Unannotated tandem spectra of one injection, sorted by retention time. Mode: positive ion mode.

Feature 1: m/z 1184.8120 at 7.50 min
Product m/z,intensity
531.318,240
532.309,195
699.488,1000
856.695,320
872.807,243
1042.349,166
1098.586,475
1111.684,177
1145.814,309
1168.622,207

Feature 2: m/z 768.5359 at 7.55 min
Product m/z,intensity
281.287,95
376.393,598
391.272,65
393.293,811
574.187,82
601.454,70
684.334,120
693.379,76
750.852,298
751.634,1000

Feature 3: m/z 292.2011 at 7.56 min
Product m/z,intensity
149.138,51
170.067,62
184.065,57
209.105,547
210.189,126
218.040,49
239.289,60
257.273,241
274.222,562
275.227,1000

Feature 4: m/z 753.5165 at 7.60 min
Product m/z,intensity
376.259,604
377.262,1000
378.266,598
531.260,46

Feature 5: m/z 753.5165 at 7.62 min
Product m/z,intensity
376.316,609
377.304,1000
378.294,601

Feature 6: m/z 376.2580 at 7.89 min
Product m/z,intensity
209.196,117
292.266,76
293.185,1000
302.292,503
320.203,48
358.272,715

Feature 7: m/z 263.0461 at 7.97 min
Product m/z,intensity
140.991,179
149.055,131
203.180,44
205.119,57
217.167,93
227.204,43
230.104,434
231.100,85
244.211,83
245.137,1000

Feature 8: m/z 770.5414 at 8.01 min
Product m/z,intensity
395.258,314
485.419,313
531.313,723
563.605,285
625.176,273
710.235,356
711.266,265
712.949,386
752.497,866
753.490,1000

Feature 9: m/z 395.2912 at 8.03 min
Product m/z,intensity
377.264,47
378.266,1000

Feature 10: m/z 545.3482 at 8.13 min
Product m/z,intensity
170.080,654
376.273,1000
377.362,160
413.396,260
429.306,224
460.228,152
471.440,208
485.493,829
527.482,271
528.483,167

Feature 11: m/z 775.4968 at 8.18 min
Product m/z,intensity
398.241,584
399.244,1000
400.247,587

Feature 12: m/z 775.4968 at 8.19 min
Product m/z,intensity
398.295,569
399.258,1000
400.246,584

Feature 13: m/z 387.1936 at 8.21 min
Product m/z,intensity
175.016,204
231.078,105
275.068,121
331.130,1000
387.193,64

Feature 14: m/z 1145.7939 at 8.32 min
Product m/z,intensity
540.167,301
806.386,186
1005.062,215
1017.538,346
1044.795,309
1058.880,183
1061.330,1000
1064.119,236
1092.972,446
1101.418,348

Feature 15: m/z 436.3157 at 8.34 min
Product m/z,intensity
128.000,149
128.954,220
136.873,157
218.929,151
302.156,149
360.227,148
376.265,194
377.262,906
424.997,184
436.311,1000

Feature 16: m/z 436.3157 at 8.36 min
Product m/z,intensity
185.158,68
316.328,133
351.139,78
376.290,483
377.300,1000
378.283,403
391.274,178
404.363,66
418.478,356
419.390,251

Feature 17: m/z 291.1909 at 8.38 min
Product m/z,intensity
149.013,291
209.081,427
217.092,151
231.060,214
233.176,117
245.158,214
255.216,129
263.187,198
273.269,1000
274.180,402

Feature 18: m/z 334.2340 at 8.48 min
Product m/z,intensity
194.131,310
220.083,65
234.204,236
250.063,927
251.218,102
277.999,101
306.221,281
316.195,520
317.280,122
334.231,1000

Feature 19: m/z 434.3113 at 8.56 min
Product m/z,intensity
164.920,58
350.242,46
376.259,1000
416.291,72
434.313,369

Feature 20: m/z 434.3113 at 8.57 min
Product m/z,intensity
322.981,43
374.211,42
376.310,1000
377.191,69
378.332,131
415.508,48
416.352,250
417.336,78

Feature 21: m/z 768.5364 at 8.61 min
Product m/z,intensity
465.375,568
485.376,276
627.646,467
670.590,1000
681.489,254
683.222,280
712.836,198
722.614,329
750.635,304
751.448,459

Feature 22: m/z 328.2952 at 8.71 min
Product m/z,intensity
179.034,119
205.154,228
206.129,333
240.265,347
252.991,167
268.191,126
292.344,250
293.337,117
310.270,1000
311.246,765

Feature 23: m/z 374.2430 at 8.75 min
Product m/z,intensity
263.121,49
319.137,1000
356.280,113
357.209,51

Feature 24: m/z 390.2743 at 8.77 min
Product m/z,intensity
293.210,270
302.192,90
306.216,197
307.210,461
316.247,282
330.247,87
333.236,111
334.138,372
372.235,1000
373.307,165

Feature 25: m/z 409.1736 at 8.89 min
Product m/z,intensity
156.142,146
254.156,148
327.204,134
349.241,136
351.259,137
390.321,301
391.330,831
392.285,548
393.401,229
394.297,1000

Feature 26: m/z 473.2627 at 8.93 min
Product m/z,intensity
370.218,48
374.315,1000
413.269,82
415.237,79
417.316,96
427.458,61
437.394,70
454.406,59
455.326,337
456.314,292

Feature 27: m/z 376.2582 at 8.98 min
Product m/z,intensity
209.083,26
262.974,12
292.191,23
293.160,209
302.184,125
319.097,179
320.102,148
357.369,13
358.250,173
376.259,1000

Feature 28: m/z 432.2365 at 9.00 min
Product m/z,intensity
320.820,59
374.430,61
375.222,177
376.210,1000
387.204,605
414.260,170
415.262,450

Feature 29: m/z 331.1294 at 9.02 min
Product m/z,intensity
83.070,92
174.992,684
181.014,83
227.125,93
231.085,414
270.306,71
271.257,99
275.092,1000
313.249,371
314.254,53

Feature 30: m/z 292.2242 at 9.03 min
Product m/z,intensity
209.129,7
247.206,9
275.201,17
292.226,1000

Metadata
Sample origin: Homo sapiens
MS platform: LTQ Orbitrap Velos
Preparation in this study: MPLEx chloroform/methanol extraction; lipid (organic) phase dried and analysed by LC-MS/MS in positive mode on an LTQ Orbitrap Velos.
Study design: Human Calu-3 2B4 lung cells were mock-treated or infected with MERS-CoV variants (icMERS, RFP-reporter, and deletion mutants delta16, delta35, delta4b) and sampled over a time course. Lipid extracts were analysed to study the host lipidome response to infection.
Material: Calu-3 2B4 cells
Method: lipidomics, positive mode
Treatment: MERS-CoV delta35 mutant infection
Time: 18 hours
Project: Human Calu-3 cell lipidome response to an icMERS coronavirus
Accession: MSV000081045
